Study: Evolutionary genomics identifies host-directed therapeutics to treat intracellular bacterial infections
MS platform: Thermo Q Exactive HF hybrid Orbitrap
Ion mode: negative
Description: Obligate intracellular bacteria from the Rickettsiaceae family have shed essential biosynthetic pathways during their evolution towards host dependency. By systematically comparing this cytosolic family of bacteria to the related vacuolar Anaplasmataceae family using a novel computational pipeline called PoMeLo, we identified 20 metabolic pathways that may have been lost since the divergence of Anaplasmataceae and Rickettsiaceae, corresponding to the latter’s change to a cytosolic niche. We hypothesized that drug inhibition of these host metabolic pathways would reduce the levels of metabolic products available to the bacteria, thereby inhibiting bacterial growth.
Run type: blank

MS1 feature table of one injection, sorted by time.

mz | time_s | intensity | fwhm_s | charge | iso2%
908.3897 | 490 | 7.8e4 | 5 | - | -
863.4006 | 490 | 7.3e4 | 3 | - | -
335.2956 | 490 | 1.1e5 | 4 | - | -
676.3929 | 491 | 8.6e4 | 9 | - | -
801.6052 | 491 | 7.6e4 | 6 | - | -
361.1638 | 491 | 7.5e4 | 7 | - | -
301.7945 | 491 | 1.6e5 | 5 | - | -
862.3975 | 491 | 1.4e5 | 4 | - | -
255.2404 | 491 | 7.4e4 | 4 | - | -
516.4063 | 491 | 7.4e4 | 22 | - | -
763.5778 | 491 | 7.3e4 | 10 | - | -
833.3824 | 491 | 7.1e4 | 5 | - | -
640.5249 | 491 | 1.0e5 | 19 | - | -
370.2444 | 491 | 7.2e4 | 5 | - | -
814.4920 | 492 | 1.1e5 | 5 | - | -
337.2055 | 492 | 8.4e4 | 4 | - | -
873.6123 | 492 | 6.9e4 | 9 | - | -
663.5214 | 492 | 7.8e4 | 2 | - | -
623.5741 | 492 | 7.4e4 | 25 | - | -
854.4315 | 493 | 8.5e4 | 5 | - | -
897.4736 | 493 | 7.3e4 | 5 | - | -
857.4056 | 494 | 2.8e5 | 5 | - | -
374.2736 | 494 | 7.9e4 | 12 | - | -
301.7903 | 495 | 2.0e5 | 3 | - | -
858.4098 | 495 | 1.4e5 | 4 | - | -
878.4429 | 495 | 8.0e4 | 6 | - | -
807.4255 | 495 | 1.6e5 | 4 | - | -
685.6114 | 496 | 1.1e5 | 4 | 1 | -
808.4289 | 496 | 7.2e4 | 4 | - | -
627.5526 | 497 | 1.1e5 | 13 | - | -
717.7145 | 497 | 1.0e5 | 5 | 1 | -
473.2425 | 497 | 7.2e4 | 15 | - | -
493.3601 | 498 | 7.1e4 | 7 | - | -
755.6537 | 498 | 1.4e5 | 6 | 1 | -
390.0012 | 499 | 6.8e4 | 7 | - | -
626.5097 | 499 | 9.6e4 | 2 | - | -
869.4426 | 499 | 1.1e5 | 5 | - | -
339.3269 | 499 | 8.3e4 | 31 | - | -
885.4373 | 499 | 9.0e4 | 4 | - | -
465.4678 | 500 | 1.1e5 | 5 | - | -
301.7871 | 500 | 9.6e4 | 3 | - | -
613.5173 | 500 | 9.5e4 | 5 | 1 | -
729.6376 | 500 | 1.6e5 | 5 | - | -
726.6633 | 500 | 7.1e4 | 5 | - | -
873.6124 | 501 | 9.7e4 | 17 | - | -
730.6410 | 501 | 1.3e5 | 1 | - | -
812.4036 | 501 | 1.0e5 | 4 | - | -
441.3226 | 501 | 9.2e4 | 20 | - | -
482.3336 | 501 | 7.9e4 | 7 | - | -
820.4623 | 502 | 7.6e4 | 5 | - | -
223.0280 | 502 | 7.0e4 | 8 | - | -
821.6436 | 502 | 7.0e4 | 14 | - | -
811.4004 | 502 | 2.3e5 | 5 | - | -
705.5583 | 502 | 1.6e5 | 16 | - | -
561.3040 | 502 | 8.3e4 | 33 | - | -
759.6490 | 502 | 7.4e4 | 5 | - | -
664.5540 | 502 | 6.8e4 | 24 | - | -
727.6224 | 502 | 1.3e5 | 6 | 1 | -
697.6117 | 503 | 8.1e4 | 3 | - | -
857.5592 | 503 | 7.2e4 | 3 | - | -
852.6082 | 504 | 7.0e4 | 13 | - | -
704.5568 | 504 | 8.2e4 | 16 | - | -
763.5782 | 506 | 9.2e4 | 5 | - | -
913.4698 | 506 | 1.3e5 | 4 | - | -
289.0872 | 506 | 7.3e4 | 20 | - | -
655.5480 | 506 | 7.7e4 | 10 | - | -
758.4447 | 506 | 1.7e5 | 5 | 1 | -
705.5667 | 506 | 1.5e5 | 5 | - | -
821.4416 | 506 | 9.1e4 | 3 | - | -
301.7917 | 507 | 2.0e5 | 10 | - | -
560.3499 | 507 | 7.9e4 | 9 | - | -
789.4783 | 507 | 7.2e4 | 15 | - | -
399.2753 | 507 | 6.8e4 | 16 | - | -
896.6576 | 507 | 7.4e4 | 12 | - | -
818.4667 | 508 | 1.2e5 | 4 | 1 | -
832.4826 | 508 | 1.5e5 | 5 | 1 | -
308.2679 | 508 | 1.1e5 | 2 | - | -
831.5666 | 509 | 7.7e4 | 3 | - | -
623.4902 | 510 | 9.6e4 | 27 | - | -
373.2597 | 510 | 8.0e4 | 16 | - | -
701.5386 | 511 | 6.8e4 | 6 | - | -
843.6524 | 511 | 8.8e4 | 31 | - | -
638.5092 | 512 | 7.7e4 | 32 | - | -
869.4427 | 512 | 7.6e4 | 5 | - | -
407.2835 | 512 | 7.1e4 | 7 | - | -
595.5428 | 513 | 6.9e4 | 8 | - | -
331.0002 | 513 | 9.4e4 | 4 | - | -
498.3080 | 513 | 7.2e4 | 6 | - | -
831.5664 | 514 | 1.1e5 | 5 | - | -
937.7054 | 514 | 8.7e4 | 16 | - | -
801.6057 | 515 | 8.7e4 | 17 | - | -
699.6272 | 515 | 8.1e4 | 6 | - | -
705.5658 | 515 | 1.4e5 | 6 | 1 | -
273.9789 | 515 | 7.2e4 | 3 | - | -
473.2423 | 515 | 7.4e4 | 2 | - | -
821.6438 | 515 | 7.2e4 | 2 | - | -
867.4267 | 516 | 7.2e4 | 4 | - | -
388.2790 | 516 | 7.1e4 | 12 | - | -
896.6584 | 516 | 6.9e4 | 8 | - | -
705.5575 | 517 | 1.6e5 | 9 | - | -
374.2735 | 517 | 9.2e4 | 5 | - | -
686.5383 | 517 | 7.7e4 | 14 | - | -
467.3051 | 517 | 6.8e4 | 16 | - | -
847.4552 | 517 | 1.5e5 | 6 | - | -
910.4946 | 517 | 9.2e4 | 4 | - | -
517.3001 | 517 | 9.1e4 | 10 | - | -
586.3278 | 517 | 7.5e4 | 8 | - | -
405.2678 | 518 | 9.6e4 | 11 | - | -
404.3101 | 518 | 8.2e4 | 4 | - | -
393.3741 | 518 | 7.3e4 | 25 | - | -
913.4687 | 518 | 1.9e5 | 5 | - | -
755.5471 | 518 | 7.1e4 | 3 | - | -
706.5580 | 519 | 1.3e5 | 3 | - | -
743.6545 | 519 | 1.2e5 | 4 | - | -
337.2365 | 519 | 1.1e5 | 6 | - | -
377.2872 | 519 | 9.8e4 | 15 | - | -
507.3759 | 519 | 2.1e5 | 15 | - | -
402.2943 | 519 | 1.2e5 | 8 | - | -
773.6638 | 519 | 1.0e5 | 2 | - | -
483.3284 | 519 | 8.9e4 | 5 | - | -
497.1675 | 519 | 7.7e4 | 5 | - | -
924.4065 | 519 | 2.5e5 | 5 | - | -
691.5520 | 519 | 1.3e5 | 4 | - | -
323.1866 | 519 | 1.2e5 | 13 | - | -
251.2015 | 519 | 1.0e5 | 3 | - | -
465.3254 | 519 | 9.4e4 | 3 | - | -
337.2057 | 519 | 9.3e4 | 7 | - | -
700.4145 | 519 | 8.7e4 | 5 | - | -
368.3616 | 519 | 7.5e4 | 6 | - | -
520.4092 | 519 | 7.2e4 | 7 | - | -
361.1639 | 519 | 7.1e4 | 16 | - | -
634.3456 | 519 | 7.0e4 | 3 | - | -
902.4342 | 520 | 2.2e5 | 5 | 1 | -
377.2588 | 520 | 9.2e4 | 12 | - | -
623.5743 | 520 | 8.0e4 | 8 | - | -
447.2729 | 520 | 7.0e4 | 12 | - | -
266.1514 | 520 | 1.2e5 | 7 | - | -
397.2263 | 520 | 1.1e5 | 5 | - | -
362.9820 | 520 | 7.1e4 | 7 | - | -
747.4315 | 520 | 1.1e5 | 10 | - | -
299.2592 | 520 | 9.3e4 | 26 | - | -
438.2946 | 520 | 9.1e4 | 4 | - | -
638.5087 | 520 | 7.9e4 | 5 | - | -
619.4629 | 521 | 1.2e5 | 9 | - | -
708.6527 | 521 | 1.2e5 | 2 | - | -
561.4869 | 521 | 1.1e5 | 5 | - | -
461.2914 | 521 | 1.1e5 | 11 | - | -
361.1258 | 521 | 9.2e4 | 2 | - | -
370.2443 | 521 | 8.8e4 | 7 | - | -
746.6452 | 521 | 7.3e4 | 3 | - | -
301.7950 | 521 | 2.6e5 | 2 | - | -
711.6269 | 521 | 2.2e5 | 6 | 1 | -
223.0281 | 521 | 8.9e4 | 4 | - | -
439.2837 | 522 | 9.1e4 | 9 | - | -
835.4566 | 522 | 2.0e5 | 5 | 1 | -
350.1254 | 522 | 7.5e4 | 2 | - | -
331.0001 | 522 | 8.1e4 | 3 | - | -
575.4717 | 522 | 8.1e4 | 3 | - | -
467.3048 | 523 | 7.3e4 | 6 | - | -
672.4157 | 523 | 8.0e4 | 3 | - | -
328.2364 | 523 | 7.8e4 | 23 | - | -
483.3281 | 523 | 7.8e4 | 39 | - | -
482.3334 | 523 | 7.5e4 | 15 | - | -
407.2835 | 524 | 7.3e4 | 6 | - | -
761.5814 | 525 | 8.5e4 | 5 | - | -
389.2738 | 526 | 1.1e5 | 7 | - | -
288.0308 | 526 | 7.6e4 | 19 | - | -
689.5369 | 526 | 9.0e4 | 6 | - | -
873.6123 | 526 | 1.2e5 | 9 | - | -
839.4314 | 527 | 2.4e5 | 5 | - | -
760.5791 | 527 | 1.7e5 | 5 | - | -
662.5381 | 527 | 1.0e5 | 30 | - | -
421.2994 | 527 | 8.8e4 | 16 | - | -
298.2470 | 527 | 7.9e4 | 5 | - | -
664.5533 | 527 | 7.8e4 | 8 | - | -
849.6337 | 527 | 6.8e4 | 11 | - | -
890.4298 | 527 | 7.2e4 | 5 | - | -
379.2800 | 528 | 8.6e4 | 15 | - | -
327.1805 | 528 | 6.8e4 | 10 | - | -
840.4342 | 528 | 1.1e5 | 5 | - | -
706.5575 | 528 | 9.4e4 | 4 | - | -
475.4065 | 529 | 6.9e4 | 14 | - | -
874.6157 | 529 | 8.7e4 | 6 | - | -
853.6099 | 529 | 7.1e4 | 22 | - | -
672.4165 | 530 | 7.6e4 | 22 | - | -
361.1260 | 530 | 7.4e4 | 23 | - | -
307.0776 | 530 | 6.9e4 | 8 | - | -
705.5608 | 530 | 1.6e5 | 22 | - | -
885.4373 | 531 | 1.0e5 | 4 | 1 | -
393.3740 | 531 | 6.9e4 | 8 | - | -
877.5566 | 532 | 6.9e4 | 5 | - | -
301.7937 | 532 | 1.1e5 | 3 | - | -
835.4569 | 532 | 7.5e4 | 5 | - | -
361.1638 | 533 | 8.7e4 | 21 | - | -
640.5250 | 533 | 1.0e5 | 11 | - | -
714.6462 | 533 | 7.5e4 | 4 | - | -
678.5407 | 534 | 6.9e4 | 5 | - | -
783.6853 | 534 | 9.1e4 | 6 | - | -
874.6153 | 534 | 7.9e4 | 8 | - | -
713.6430 | 535 | 1.1e5 | 6 | - | -
